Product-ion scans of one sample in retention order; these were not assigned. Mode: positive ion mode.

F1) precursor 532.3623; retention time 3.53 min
89.0602[49];94.0774[44];97.0653[27];103.0401[54];117.0938[26];119.0879[26];133.0858[100];144.0645[25];166.0879[27];176.0957[26];177.1166[30];189.0895[26];193.0548[59];225.1431[32];235.1242[32];277.0494[30];424.2168[34];429.6502[28];503.2303[32];530.3014[35];530.3312[42];532.3553[44]

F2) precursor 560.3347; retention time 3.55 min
89.0621[60];90.0646[11];117.0919[16];124.0824[10];133.0865[100];134.0973[10];155.1062[15];177.1106[67];193.0471[16];220.1471[10];221.1369[58];235.1307[10];259.1095[10];265.1634[17];279.1758[11];296.1403[10];309.1908[14];353.2124[20];355.1568[10];374.2053[13];441.2684[13];554.3446[12]

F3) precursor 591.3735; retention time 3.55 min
89.0623[67];110.0645[24];121.1015[32];133.0846[100];145.0990[32];147.0906[24];161.1198[30];177.1086[27];199.0946[25];247.1309[25];387.1688[33];441.2559[26];501.2502[27];514.1672[28];536.4915[31];568.2738[27];574.2831[49];580.3211[28];583.3747[58];583.8712[29];588.4005[41];589.2808[32]

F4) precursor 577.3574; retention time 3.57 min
87.0464[20];89.0623[32];103.0380[38];131.0720[20];133.0848[100];175.0908[24];177.1138[69];191.1299[23];193.0499[69];196.0637[17];221.1358[72];228.1157[34];235.1074[19];265.1617[30];328.2227[20];375.1768[27];393.2109[33];554.3321[21];559.3605[41];563.2637[17];569.8804[19];575.3450[22]

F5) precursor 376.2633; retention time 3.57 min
93.0711[11];107.0857[13];109.1046[10];133.0900[25];145.1028[13];159.0795[14];189.1233[13];212.1104[10];226.2124[15];231.0734[10];257.1741[100];258.1822[47];260.9851[11];279.1066[10];302.1348[10];315.1497[10];338.2083[12];340.2000[10];341.2480[16];359.1646[15];374.1798[15];374.2061[13]

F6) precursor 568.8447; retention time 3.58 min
88.0503[20];89.0636[63];133.0862[100];147.0667[23];177.1144[46];221.1373[36];239.1414[26];243.1518[23];265.1684[26];269.1597[20];280.0948[19];343.1165[23];390.7223[20];435.1075[19];437.7662[19];466.6711[23];473.2943[23];523.2673[29];540.5800[24];561.9546[22];566.3893[21];567.2929[31]

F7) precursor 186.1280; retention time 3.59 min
87.0282[21];121.0684[25];127.0949[34];145.1079[26];149.0868[25];163.1152[100];164.1149[36]

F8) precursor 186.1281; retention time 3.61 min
97.0482[13];100.0704[8];117.0730[6];128.1002[9];145.1094[17];151.0712[3];163.1135[46];163.1833[13];169.1232[2];181.0156[6];181.1242[9];186.1294[100]

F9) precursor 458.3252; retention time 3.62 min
104.0715[31];156.0761[27];169.0890[26];181.1322[32];184.1752[32];228.1325[26];230.1296[39];237.0273[27];245.1879[23];271.1235[27];351.1905[26];351.2418[28];379.2200[26];393.2267[25];395.1954[24];417.1266[25];418.1785[24];440.2284[29];441.3030[70];442.3081[72];456.3112[25];458.3286[100]

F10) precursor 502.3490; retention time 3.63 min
90.0642[16];133.0840[16];148.1035[11];161.1155[13];177.1067[12];177.1305[12];181.1205[11];205.1490[20];221.1383[11];228.1208[14];243.1506[12];263.1845[13];291.1246[11];297.1309[11];310.1750[14];367.0761[12];398.3074[11];485.3325[100];486.3483[14];500.2480[13];500.3135[16];500.3513[28]

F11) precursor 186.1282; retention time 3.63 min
99.0624[18];103.0571[11];145.1036[51];163.1161[100];186.1303[97]

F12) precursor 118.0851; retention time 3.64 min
99.0109[15];118.0865[100]

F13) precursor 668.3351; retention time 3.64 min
89.0613[15];133.0921[8];133.1117[7];177.1079[10];188.0762[8];193.0494[100];221.1450[13];237.0748[53];238.0798[13];281.1022[11];296.1796[8];309.2195[7];325.1252[10];369.1641[8];415.3188[7];424.0510[7];463.2481[7];622.0287[51];651.3214[39];652.3184[21];665.4225[10];665.9167[8]

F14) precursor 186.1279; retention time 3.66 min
99.0642[20];103.0569[26];127.0980[19];128.0968[20];145.1050[100];146.1646[10];163.1151[55];167.1381[21];168.0961[22]

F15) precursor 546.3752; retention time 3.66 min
103.0403[27];133.0863[52];147.1048[54];175.0983[40];178.1158[29];195.0642[22];224.1303[32];272.0880[31];279.1496[26];308.1949[26];332.1994[30];351.2380[23];363.1598[22];427.1717[23];431.2583[24];454.3018[39];500.2729[21];512.2556[33];521.6769[24];529.3589[100];543.2727[22];544.3688[53]

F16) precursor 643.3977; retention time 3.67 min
89.0600[76];103.0420[100];114.0943[26];133.0861[70];147.0662[29];159.1005[28];160.1113[24];163.1086[25];173.0749[30];177.1076[42];265.1661[41];362.2169[23];390.0951[23];431.9853[22];437.2462[23];553.9289[25];634.8934[28];637.8734[28];640.3469[46];641.3357[29];641.6740[23];643.3984[42]

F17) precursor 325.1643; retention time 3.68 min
101.0740[12];109.0442[34];110.0550[16];117.0572[18];135.0870[20];155.0767[13];159.1123[14];170.1303[19];171.1171[31];222.0691[24];227.1118[13];234.0742[48];238.0759[12];247.0734[31];247.1705[14];248.0821[12];253.0685[13];261.0952[16];262.1042[100];289.1482[15];307.1682[16];308.2018[13]

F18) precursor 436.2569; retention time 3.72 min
98.9751[27];133.0845[48];135.0979[23];139.0957[30];157.0838[23];173.0789[62];174.0879[30];179.0719[31];189.1093[25];220.1040[30];222.1505[30];232.0988[31];240.1911[24];245.1363[24];249.1103[100];346.2889[25];371.2032[23];375.1843[25];376.1928[32];400.2430[30];425.1663[36];434.2413[33]

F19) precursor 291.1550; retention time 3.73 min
107.0897[47];111.0855[48];115.0366[66];121.0641[50];126.0569[50];131.0864[32];143.1033[43];159.1012[54];173.1388[42];187.1079[33];191.1030[34];199.1502[39];215.1009[35];227.1526[69];229.1602[50];245.1542[70];246.1219[45];246.1578[100];257.1399[41];258.1414[35];273.1511[89];275.1633[43]

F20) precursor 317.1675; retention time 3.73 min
93.0701[16];133.0670[12];200.1481[8];207.9744[3];224.0783[8];225.1751[12];227.7493[4];257.1865[21];259.0049[19];259.0925[10];273.1809[12];283.1303[12];293.1921[2];299.1668[15];317.1698[100]

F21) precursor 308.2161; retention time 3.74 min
109.1014[13];138.0573[48];153.0037[64];169.0368[34];199.1478[80];209.1197[57];218.1755[59];219.1506[50];263.1640[100];273.1041[44];273.1917[66];283.0645[48];289.1933[48];290.2122[82];291.1588[67];291.1844[48];291.2194[68];292.1631[26];306.0656[10]

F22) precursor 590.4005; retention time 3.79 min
87.0432[17];89.0628[25];119.0968[18];133.0871[90];134.0894[16];177.1084[31];193.1622[23];219.1244[17];311.1621[17];336.2106[16];377.2844[17];386.1424[17];386.2027[17];481.2831[17];565.1615[16];571.3384[19];573.3809[39];580.3472[21];587.2104[18];587.3652[20];588.3090[26];590.4089[100]

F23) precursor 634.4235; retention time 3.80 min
86.1000[12];104.0459[10];163.0820[11];169.0671[11];178.1132[11];207.0933[12];226.0845[10];247.1487[10];260.0228[11];277.2036[10];293.2050[10];338.7910[12];391.1299[11];483.3161[10];572.2684[12];608.0311[9];617.3733[11];617.4193[42];619.4295[12];631.9164[11];632.4261[17];634.4329[100]

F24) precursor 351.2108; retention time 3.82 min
150.0995[20];179.1052[16];188.0948[27];215.1571[23];219.0934[17];224.1234[18];225.1630[16];239.1017[16];241.1327[14];243.1798[15];245.1180[21];245.1438[20];254.1805[14];269.2632[18];275.1645[21];303.1899[26];321.1585[16];333.2032[22];333.2207[27];334.2088[22];349.2029[14];351.2138[100]

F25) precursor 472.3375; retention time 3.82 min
131.0726[60];133.0855[29];133.1100[31];147.1073[34];161.1191[87];161.1533[29];173.1132[30];199.1275[44];219.1619[41];228.1285[50];289.0438[33];291.1311[28];313.1042[34];347.1964[27];355.1829[26];374.0815[28];388.1375[48];425.2712[39];453.3064[33];455.3176[100];455.3681[30];456.3293[54]

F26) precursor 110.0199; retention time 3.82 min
89.5078[42];90.5101[19];90.9475[18];98.5130[100];99.5188[24]

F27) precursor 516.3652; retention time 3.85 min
87.0460[22];89.0611[53];103.0657[32];133.0871[55];147.1097[50];215.0814[37];215.1307[42];216.1401[36];222.1023[27];229.1433[100];260.1659[23];311.1246[24];370.2311[25];371.2328[24];373.2071[27];384.2253[25];481.2888[24];499.3524[82];500.3495[49];513.3720[24];514.3139[25];514.3554[26]

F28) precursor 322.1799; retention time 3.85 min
110.0688[80];119.0832[66];133.0860[82];135.0434[66];144.1434[47];159.0833[48];167.0706[57];194.0037[51];207.0979[56];211.1320[55];227.1919[100];245.1455[38];257.1584[28];263.1421[46];264.0780[41];267.1609[75];277.1218[90];281.0668[52];283.0723[56];304.1469[54];320.2140[61];320.2570[73]

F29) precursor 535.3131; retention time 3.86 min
89.0627[63];91.0640[31];103.0431[25];133.0867[100];134.0899[33];168.1076[45];177.1139[57];191.0742[32];207.0947[23];244.1593[36];265.1605[31];270.0565[33];293.1723[24];307.1694[27];309.1971[26];329.1611[27];357.1791[26];432.2727[24];434.0621[34];438.8293[26];483.3146[24];515.2894[27]

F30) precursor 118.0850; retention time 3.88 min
91.0582[47];118.0855[100]

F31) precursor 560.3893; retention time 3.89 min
83.0478[54];103.0372[41];103.0820[77];121.1040[72];133.0835[73];177.1147[100];188.0972[43];191.1268[40];205.1357[50];219.1543[38];282.1344[54];283.1635[40];303.1659[66];342.0552[47];394.2837[39];397.2458[50];427.2901[45];543.3661[92];544.3740[40];545.4045[45];553.3280[52];558.3104[79]

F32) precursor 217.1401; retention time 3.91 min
109.1007[3];112.0756[3];125.1408[3];129.0700[3];135.1182[8];137.1352[4];145.0990[4];153.1273[7];172.1440[3];199.1334[56];200.1367[5];217.1441[100]

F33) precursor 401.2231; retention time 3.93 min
158.1830[18];179.0975[11];228.1249[17];270.1768[11];271.2248[16];277.1602[14];286.1680[24];295.1706[14];319.1923[13];320.1810[14];323.2158[13];336.1312[24];349.1855[15];355.1750[12];360.2543[14];374.2110[18];381.0981[12];382.0903[11];383.1835[20];385.2212[14];399.2263[13];401.2280[100]

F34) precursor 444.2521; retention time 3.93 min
125.0982[36];172.0553[39];210.1108[39];219.1181[32];221.1787[29];226.0799[30];227.1225[27];228.1230[100];229.1287[27];237.1491[33];267.1878[29];285.0576[36];323.0006[29];360.0318[25];382.1402[28];385.1873[27];441.2534[27];441.3166[27];442.1817[26];442.2795[26];442.3469[34];444.2563[30]

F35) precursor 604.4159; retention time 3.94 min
89.0630[18];103.0402[13];133.0865[31];134.0882[9];161.1180[13];176.1046[10];210.1154[9];251.1277[9];251.1700[9];273.1838[12];283.0658[10];310.2065[8];315.1707[10];543.3262[16];556.1567[9];573.9276[8];586.3821[8];587.3955[24];588.4000[9];595.6759[8];602.7056[13];604.4206[100]

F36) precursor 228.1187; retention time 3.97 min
109.1197[3];206.0100[3];207.2190[3];209.1777[12];211.1273[15];225.1895[3];228.1172[100]

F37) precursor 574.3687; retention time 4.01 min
89.0640[26];131.0343[16];133.0887[100];177.1123[28];178.1129[17];193.0515[27];219.1217[21];237.0797[35];238.0870[22];243.1532[25];249.2318[26];255.1466[22];292.2253[16];302.1736[17];322.2144[16];347.6811[22];350.1780[21];415.1757[17];571.2665[17];572.3406[26];572.8343[17];574.3743[85]

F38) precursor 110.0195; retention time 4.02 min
87.0076[100];110.0232[76]

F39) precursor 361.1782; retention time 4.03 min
101.0621[18];103.0789[5];133.1064[5];134.0913[6];177.0501[8];190.1190[5];201.9927[6];215.1265[100];216.1295[9];233.1394[13];233.1737[6];235.0957[6];283.1499[5];303.1608[8];307.1574[5];317.1719[4];337.1008[4];343.2314[4];344.1194[4];344.1791[7];345.2549[7];359.1801[7]

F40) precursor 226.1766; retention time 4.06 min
99.0832[62];110.0936[44];111.0810[78];122.0226[70];123.1180[40];149.1372[49];151.0752[50];163.1537[69];167.1751[55];169.0901[90];174.1404[51];180.1774[100];181.1503[99];189.1261[39];190.1560[42];208.1714[41]

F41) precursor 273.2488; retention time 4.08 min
184.0036[5];212.1742[13];212.2009[100];213.2039[8];256.1880[4]

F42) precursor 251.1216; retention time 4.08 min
101.0628[13];130.0347[2];131.0823[13];135.1261[12];145.1048[6];161.1281[8];177.0885[10];186.0507[2];207.1400[7];209.2535[3];212.0687[7];233.1541[14];235.1288[8];248.7789[3];251.1230[100]

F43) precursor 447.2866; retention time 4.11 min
99.0439[29];125.0962[49];128.9828[31];133.0884[63];177.1093[46];193.0501[100];194.0502[38];199.1166[55];216.1799[33];221.1490[44];241.1544[37];243.1189[35];246.1358[52];323.1481[40];334.2830[31];371.1490[29];392.2701[30];395.2739[35];400.2466[30];428.2587[38];432.2313[30];433.1949[30]

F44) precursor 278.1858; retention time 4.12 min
85.1141[5];91.0556[13];105.0681[12];130.0754[5];131.0857[4];139.0733[5];178.0781[6];179.0855[10];185.1041[9];189.0761[5];190.0754[4];191.0873[17];192.0913[9];203.0876[8];204.0901[7];205.1011[14];206.1081[10];218.1097[13];219.0929[4];219.1167[8];233.1324[100];234.1354[8]

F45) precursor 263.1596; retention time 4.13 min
133.1004[27];148.1205[22];163.1192[19];193.0483[27];199.1528[38];200.1501[21];201.1715[32];217.1579[100];218.1549[15];219.1624[13];245.1533[7]

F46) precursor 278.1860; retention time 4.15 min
91.0528[6];105.0681[4];115.0528[4];117.0707[3];149.1337[3];155.0836[4];156.0792[3];178.0689[4];179.0857[7];188.1301[3];191.0836[10];192.0900[5];203.0813[4];204.0986[3];205.0991[6];207.1113[4];217.1226[4];218.1124[3];233.1305[17];233.1779[4];247.0950[3];278.1896[100]

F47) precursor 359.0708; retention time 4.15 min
97.1014[4];145.0996[4];149.0242[13];174.1071[4];178.1220[3];189.0450[3];190.1087[3];193.0496[100];194.0543[10];214.0334[3];216.1174[3];262.1778[3];289.2167[3];318.0835[3];339.2013[3];341.0609[8];359.0754[23]

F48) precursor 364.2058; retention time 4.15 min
161.0952[11];165.0923[10];198.1254[11];199.1106[19];205.0984[10];210.1367[12];215.1279[10];243.1671[10];255.1720[87];256.1699[21];273.1447[9];276.1531[11];301.1804[12];303.1932[10];308.2009[8];316.2014[100];319.1987[9];342.2408[8];346.2073[14];347.2157[9];348.2130[14];364.2112[38]

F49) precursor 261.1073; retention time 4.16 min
86.0650[21];149.0201[20];159.0332[5];186.1180[19];205.9591[9];207.0102[5];213.0964[5];217.0271[19];241.0014[14];243.0984[17];259.0192[23];261.1084[100]

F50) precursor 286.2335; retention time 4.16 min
85.1014[5];111.0804[12];123.1081[9];127.1114[16];147.0832[16];163.1132[17];171.1184[9];175.0886[3];183.1752[100];183.2023[30];184.1745[31];207.0352[9];221.1339[10];226.2456[16];249.1713[10];268.1336[10];268.1768[14]

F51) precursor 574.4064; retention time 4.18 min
103.0736[33];109.1018[18];119.0866[17];131.0692[32];133.0872[28];146.0860[19];155.1034[15];193.0539[25];207.1276[15];263.1884[27];265.1691[19];275.1041[20];291.1202[21];293.1205[15];317.1575[15];397.2325[14];491.2548[15];534.2512[14];557.3876[25];571.3585[20];572.4007[27];574.4111[100]

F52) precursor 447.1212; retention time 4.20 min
99.0424[5];109.0765[6];115.9612[5];133.0875[6];140.0641[6];149.0242[8];193.0500[51];237.0752[100];238.0742[10];253.1666[6];297.0382[7];309.1066[6];341.0688[38];359.0670[8];385.0907[65];386.0980[6];429.1199[85];430.1180[24];431.1291[12];432.2426[5];445.2188[6];445.2661[37]

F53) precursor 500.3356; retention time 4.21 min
87.0478[78];89.0532[35];101.0635[57];117.0547[42];131.0713[41];133.0826[33];153.0884[41];166.0887[39];193.0495[100];212.1353[33];219.9359[39];233.0852[38];313.1215[36];322.2574[33];333.0128[43];355.1210[43];381.7655[33];393.2548[33];410.2633[41];413.1841[35];440.0713[33];485.2778[41]

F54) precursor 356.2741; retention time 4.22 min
123.1176[100];140.1436[39];214.1721[15];319.1967[19]

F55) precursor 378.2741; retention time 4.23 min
121.0452[100];123.1147[68];139.0508[58];139.0740[39];147.1237[37];157.0108[36];176.1220[53];177.1083[71];188.1275[59];217.9711[47];221.1208[41];249.1733[44];255.1005[73];264.1238[39];270.2153[62];285.1801[54];325.2214[38];333.2023[49];334.2121[59];355.1537[60];361.2154[85];363.2208[52]

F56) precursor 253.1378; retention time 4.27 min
135.1143[21];147.1198[17];163.1645[9];179.1092[18];189.1254[14];193.0912[26];207.1420[14];235.1429[15];235.1655[15];237.1504[27];253.1398[100]

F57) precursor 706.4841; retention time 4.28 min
89.0575[47];95.0520[54];102.0723[69];147.1053[78];173.0930[61];186.0778[46];232.0952[45];233.1334[56];321.1655[45];333.1955[58];349.2260[59];371.1833[73];373.1977[100];407.1857[43];409.3031[50];451.9408[60];487.1794[45];507.1329[51];577.0457[55];704.4179[53];704.4515[88];704.4871[69]

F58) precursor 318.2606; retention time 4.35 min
95.0850[13];121.1049[14];139.0510[11];149.0236[12];150.1009[10];173.1295[10];175.1495[15];178.0876[10];187.1478[15];191.0936[13];199.1695[58];201.1614[14];214.9656[10];228.2073[11];241.1619[12];273.2195[20];277.2563[14];281.1839[12];299.1577[10];300.1981[14];301.2079[11];318.2617[100]

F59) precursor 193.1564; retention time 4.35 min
113.9641[74];125.9399[26];171.9579[26];175.1595[49];176.0537[26];193.1555[100]

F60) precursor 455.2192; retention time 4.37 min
89.0600[31];133.0883[31];142.0470[19];149.0246[16];176.1275[15];200.1500[16];209.1247[15];210.1334[15];215.0118[20];262.1082[15];268.1790[15];272.1731[14];279.1029[16];293.1993[17];306.1347[18];314.2089[17];369.1381[15];378.1884[17];399.0368[22];453.1946[14];453.3045[16];455.2256[100]

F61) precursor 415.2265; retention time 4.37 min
89.0640[24];132.1005[36];187.1112[35];188.1286[24];192.1071[24];223.0212[24];228.1255[28];269.1052[28];269.1264[29];288.2009[24];289.1953[27];304.1578[21];325.2138[23];371.0647[50];372.1795[21];381.2675[31];389.7101[25];413.1889[22];413.2387[36];413.2759[32];413.3171[21];415.2311[100]

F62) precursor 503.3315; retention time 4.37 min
89.0577[23];117.0526[22];118.0960[22];147.1013[27];159.1097[27];175.1479[21];188.0998[28];198.1481[19];221.0810[20];225.1478[18];265.1646[25];279.0927[26];281.1095[22];327.1523[24];356.2386[19];383.9135[19];419.3034[21];458.3177[21];484.3105[21];501.2003[25];501.2731[44];503.3299[100]

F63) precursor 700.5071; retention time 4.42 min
133.0844[100];183.1708[39];235.1149[39];243.1559[50];264.1975[54];269.0921[42];279.1982[43];288.1217[50];317.7023[51];323.2330[56];353.1686[40];367.1645[38];375.2097[40];407.2068[44];532.2229[40];538.2462[38];543.7563[40];548.3801[41];574.9686[42];585.2016[42];596.9905[46];697.0895[45]

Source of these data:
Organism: Homo sapiens
Acquired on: maXis
Preparation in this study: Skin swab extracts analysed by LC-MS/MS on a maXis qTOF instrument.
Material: skin swab extract
Project: skin swabs
Repository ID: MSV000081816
